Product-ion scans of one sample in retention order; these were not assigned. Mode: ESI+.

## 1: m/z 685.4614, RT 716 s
106.9472 55
158.9687 100
174.9344 44
200.9550 43
216.9191 87
218.9129 41
226.9550 58
247.2006 40
394.8705 42
667.4313 42

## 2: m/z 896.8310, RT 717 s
226.9516 100
234.1146 22
336.9377 25
420.8901 34
430.8983 22
566.8858 27
622.9185 23
624.8533 26
692.8308 22
760.8303 26

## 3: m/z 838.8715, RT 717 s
158.9631 43
173.0778 100
226.9506 97
227.9498 33
294.9374 32
362.9258 92
363.9248 27
430.9089 58
498.8951 54
685.4337 22

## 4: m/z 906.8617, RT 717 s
158.9600 36
226.9506 100
244.2267 21
294.9351 43
362.9272 36
430.9103 90
498.8959 53
566.8865 35
567.9011 20
686.4155 24

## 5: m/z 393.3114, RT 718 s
190.0477 45
238.2425 49
244.0867 51
258.0038 60
269.1273 53
281.1692 100
335.1888 53
391.1890 62
391.2194 53
393.3167 50

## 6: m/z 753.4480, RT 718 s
216.9238 21
226.9458 43
354.8978 17
685.4276 100
686.4352 98
687.4459 46
709.3746 38
710.3784 35
711.3842 52
712.3816 29

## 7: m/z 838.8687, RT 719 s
158.9630 21
173.0775 81
226.9503 100
294.9355 31
362.9240 67
363.9288 15
430.9124 81
498.8959 43
566.8907 16
634.8804 19

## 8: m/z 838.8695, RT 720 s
158.9630 18
173.0779 93
175.0815 24
175.1210 26
226.9490 100
294.9327 47
362.9283 97
430.9109 89
431.9212 24
498.8951 75

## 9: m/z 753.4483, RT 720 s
226.9548 31
336.9348 21
498.3331 21
540.8856 25
685.4334 100
686.4365 62
709.3907 22
711.3538 30
711.4000 26
712.3796 24

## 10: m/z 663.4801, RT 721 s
158.9619 32
200.9531 24
226.9517 37
495.2572 74
496.2690 27
551.3242 100
552.3376 61
607.3842 48
608.3929 26
661.4496 28

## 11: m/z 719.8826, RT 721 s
109.9730 19
226.9508 100
227.9525 18
243.9452 31
243.9723 21
294.9373 29
362.9185 25
378.9123 36
380.9090 27
551.3143 24

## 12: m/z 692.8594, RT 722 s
158.9645 27
200.9506 21
216.9277 30
218.9254 35
226.9500 100
294.9454 40
295.9514 24
336.9330 24
352.9015 30
422.8867 20

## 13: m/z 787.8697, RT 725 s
226.9537 100
270.9851 14
294.9400 17
362.9253 24
379.9194 14
380.9161 15
444.1537 15
446.9026 14
447.9102 21
514.9108 14

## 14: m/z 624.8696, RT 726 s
158.9642 21
200.9525 21
216.9229 38
226.9518 100
227.9570 15
295.9438 14
352.9051 14
404.9123 14
476.2141 14
489.8825 14

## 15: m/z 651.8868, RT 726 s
107.9689 30
135.0023 18
158.9623 19
202.9531 18
226.9513 100
242.9261 21
305.1903 19
362.9301 18
460.8658 20
649.5505 20

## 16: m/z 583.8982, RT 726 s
158.9636 37
216.9192 14
226.9510 100
242.9243 16
243.9424 36
245.1285 23
263.0170 14
298.2971 16
320.1701 15
548.6229 15

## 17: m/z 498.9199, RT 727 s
90.9760 9
158.9641 100
226.9508 65
230.9225 8
235.1423 9
294.9407 10
308.1483 8
379.1800 8
429.1972 9
496.2046 10

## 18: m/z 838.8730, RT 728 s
158.9653 17
226.9511 100
294.9422 37
362.9240 66
385.1753 12
410.2072 15
430.9153 61
498.9079 21
566.8870 21
566.9307 13

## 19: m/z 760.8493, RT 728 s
158.9664 36
200.9558 29
216.9207 61
226.9489 100
336.9274 28
352.9020 25
362.9324 44
420.8899 23
534.3212 27
598.8625 29

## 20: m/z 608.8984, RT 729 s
200.9519 100
226.9475 41
236.1385 17
265.9618 24
266.1501 16
336.9307 78
337.9330 18
338.9627 41
404.9119 20
472.9013 23

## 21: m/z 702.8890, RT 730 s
123.0439 4
158.9635 13
226.9512 100
227.9550 4
228.9723 4
294.9390 27
362.9250 28
420.8751 5
430.9155 11
641.6177 4

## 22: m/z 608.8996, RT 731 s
135.0011 22
158.9616 23
200.9532 100
202.9944 14
226.9516 36
265.9628 44
270.9803 17
311.9353 14
367.9740 14
385.1116 14

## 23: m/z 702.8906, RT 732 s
158.9614 13
226.9519 100
227.9581 13
294.9382 14
362.9269 36
363.9329 5
364.9425 7
430.9177 17
432.1914 5
699.5848 6

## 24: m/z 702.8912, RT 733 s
158.9624 24
226.9529 100
227.0056 7
227.9527 14
228.9568 7
294.9411 30
362.9264 15
430.9204 17
431.9118 8
633.5065 7

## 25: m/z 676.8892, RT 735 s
158.9634 23
200.9542 100
226.9525 35
270.9756 34
336.9272 38
338.9352 20
362.9234 15
404.9097 17
409.2799 13
447.9040 17

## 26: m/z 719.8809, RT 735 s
226.9520 100
242.9169 17
243.9419 71
336.9283 30
337.1606 21
362.9196 26
378.9085 23
431.9117 19
515.8741 18
598.8420 18

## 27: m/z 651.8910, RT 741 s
129.9900 19
158.9681 34
226.9533 100
243.9427 36
265.9688 21
270.9967 18
336.9279 24
393.2876 18
404.9135 19
615.6156 19

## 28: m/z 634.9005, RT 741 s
158.9663 24
176.9761 4
226.9534 100
227.9740 5
261.2195 4
294.9413 11
317.1864 5
362.9343 8
422.9019 5
430.9180 7

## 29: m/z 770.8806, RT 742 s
158.9646 33
226.9520 100
294.9421 19
362.9275 72
430.9190 67
443.9229 8
498.9106 14
546.1420 9
589.9763 8
667.8213 8

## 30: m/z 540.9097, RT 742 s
129.9907 17
135.0013 24
158.9630 40
197.0767 15
200.9535 100
226.9538 61
265.9595 19
270.9794 17
336.9259 15
538.5864 19

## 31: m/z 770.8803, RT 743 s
158.9649 10
218.9171 7
226.9533 100
227.9560 10
294.9420 17
362.9293 79
363.9337 7
430.9178 45
498.9086 22
553.9269 7

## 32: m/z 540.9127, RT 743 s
133.0005 17
135.0052 15
200.9527 100
243.9461 15
259.0912 18
268.9471 26
283.3318 16
336.9506 22
497.2933 17
505.3228 17

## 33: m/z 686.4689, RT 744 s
158.9690 32
226.9541 100
227.9632 23
294.9399 23
311.0138 26
430.9205 26
549.1830 25
615.3703 23
619.5391 23
634.8951 23

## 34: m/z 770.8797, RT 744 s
158.9645 23
158.9981 8
226.9522 100
227.9577 16
294.9407 35
362.9277 44
363.9273 10
413.3413 8
430.9119 34
431.9411 8

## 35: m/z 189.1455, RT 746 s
104.0464 8
115.0561 9
117.0715 10
134.0954 100
135.0991 19
149.1186 68
150.1185 11
158.1003 8
159.0905 16
160.1123 8

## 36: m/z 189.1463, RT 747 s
107.0681 15
118.0594 14
134.0954 100
135.0991 28
146.0940 29
148.1106 16
149.1167 68
150.1155 16
173.1037 15
174.1145 31

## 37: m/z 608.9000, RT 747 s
129.9799 11
158.9631 27
200.9508 100
201.9582 11
226.9541 22
240.1106 10
266.9601 11
268.9331 10
270.9879 10
336.9342 12

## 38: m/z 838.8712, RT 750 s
158.9663 14
226.9524 73
242.9185 9
294.9428 11
362.9270 59
393.2769 9
430.9153 100
431.9062 10
498.9029 27
566.8917 9

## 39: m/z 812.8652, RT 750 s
150.1265 100
151.1339 21
226.9517 42
404.9176 39
430.9185 22
469.9202 31
472.9006 39
472.9368 23
540.8994 37
608.8851 31

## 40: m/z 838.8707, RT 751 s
158.9629 33
200.9533 13
226.9523 100
227.9608 14
294.9387 30
362.9273 81
430.9149 88
431.9191 16
498.9049 16
634.8668 13

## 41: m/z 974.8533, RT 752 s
226.9539 57
362.9252 30
430.9151 100
433.0746 13
469.9204 13
498.8993 43
566.8885 46
634.8784 19
702.8593 31
872.9830 14

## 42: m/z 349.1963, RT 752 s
123.0822 100
213.0238 82
231.0654 83
232.0527 49
240.0512 74
276.1122 57
306.1994 51
347.3902 52

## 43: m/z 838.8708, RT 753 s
165.0935 10
226.9518 56
294.9371 46
362.9280 85
363.9333 16
365.9481 12
414.8446 10
430.9137 100
431.9223 17
498.9044 34

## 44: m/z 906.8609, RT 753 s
226.9545 76
294.9388 35
362.9258 53
430.9145 100
431.9213 24
498.9030 56
499.9239 13
566.8904 28
634.8743 16
702.8816 15

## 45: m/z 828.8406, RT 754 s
216.9191 20
226.9526 100
336.9349 28
352.9041 51
354.8939 20
420.8851 42
421.9113 24
422.9031 20
430.9119 24
488.8786 21

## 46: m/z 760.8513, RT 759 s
123.0488 19
216.9227 65
226.9526 100
294.9399 27
336.9330 26
352.8981 38
354.8903 29
362.9249 22
474.9328 24
485.9164 17

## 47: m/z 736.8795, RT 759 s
158.9667 50
200.9562 24
216.9275 23
226.9547 100
266.9721 20
326.8969 21
337.9367 20
430.9156 51
484.8992 29
588.9305 20

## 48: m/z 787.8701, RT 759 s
155.1049 14
158.9592 27
178.0122 14
226.9531 100
242.9300 17
243.9423 26
288.9800 15
310.9251 18
430.9200 28
447.9558 15

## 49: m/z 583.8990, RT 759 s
158.9632 14
175.0323 16
226.9528 100
243.9423 26
249.1595 15
252.1636 16
253.0999 13
298.9156 15
373.1667 15
455.1068 15

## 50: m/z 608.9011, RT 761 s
158.9597 16
200.9527 100
228.9552 10
243.9495 12
270.9527 10
326.2949 10
336.9281 23
429.0327 10
467.1322 11
469.2121 9

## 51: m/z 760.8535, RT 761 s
158.9635 35
216.9244 51
218.9204 24
226.9493 100
352.8966 57
353.0654 16
362.9258 28
430.9333 16
434.8812 19
621.4160 18

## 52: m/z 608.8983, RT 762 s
200.9523 100
226.9509 18
265.9699 20
336.9263 87
404.9127 23
407.2717 15
447.9064 25
472.9074 18
515.8771 15
565.1214 16

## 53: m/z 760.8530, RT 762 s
158.9650 27
200.9508 33
226.9508 100
227.9542 23
284.9152 21
352.8972 44
362.9309 42
420.8904 45
430.9213 16
488.8817 18

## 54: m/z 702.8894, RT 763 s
158.9656 17
200.9573 4
226.9533 100
227.9569 14
294.9422 15
362.9291 16
363.9880 5
430.9169 12
569.4036 4
700.6646 5

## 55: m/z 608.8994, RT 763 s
195.0986 9
200.9536 100
201.9573 11
202.9597 9
221.9732 13
226.9345 9
226.9541 10
273.1123 11
294.9350 10
336.9301 21

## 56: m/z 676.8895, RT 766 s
200.9499 55
226.9504 29
265.9662 19
270.9744 31
336.9280 89
404.9175 100
472.9026 36
474.9062 33
508.0982 26
670.8405 18

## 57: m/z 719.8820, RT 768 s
226.9539 100
242.9239 24
243.9411 50
310.9308 23
362.9256 24
379.9162 24
404.9162 19
449.1190 14
540.9156 17
682.5878 14

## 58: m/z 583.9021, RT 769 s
107.9643 17
157.0064 17
158.9641 47
204.9588 19
226.9515 100
242.9310 31
244.9490 18
265.9709 20
352.9038 17
535.4020 17

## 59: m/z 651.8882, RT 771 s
106.9466 16
108.9481 14
158.9628 22
179.0930 14
221.9698 14
226.9499 100
243.9406 27
378.9136 18
430.9199 14
527.3248 16

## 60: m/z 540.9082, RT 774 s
158.9641 24
200.9505 100
221.9712 16
226.9479 16
243.9439 23
338.4006 19
351.1824 15
367.1658 16
407.2694 16
538.5911 27

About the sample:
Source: Acropora yongei
Instrument: maXis
Preparation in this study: Coral tissue extracted in 70% methanol, amitriptyline standard added, methanol blanks on 96-well plates; UPLC C18 with maXis Q-TOF, positive ESI, data-dependent MS/MS.
Extract: 70% methanol
Material: coral tissue extract
Method: C18 UPLC, positive ESI, maXis Q-TOF
Dataset: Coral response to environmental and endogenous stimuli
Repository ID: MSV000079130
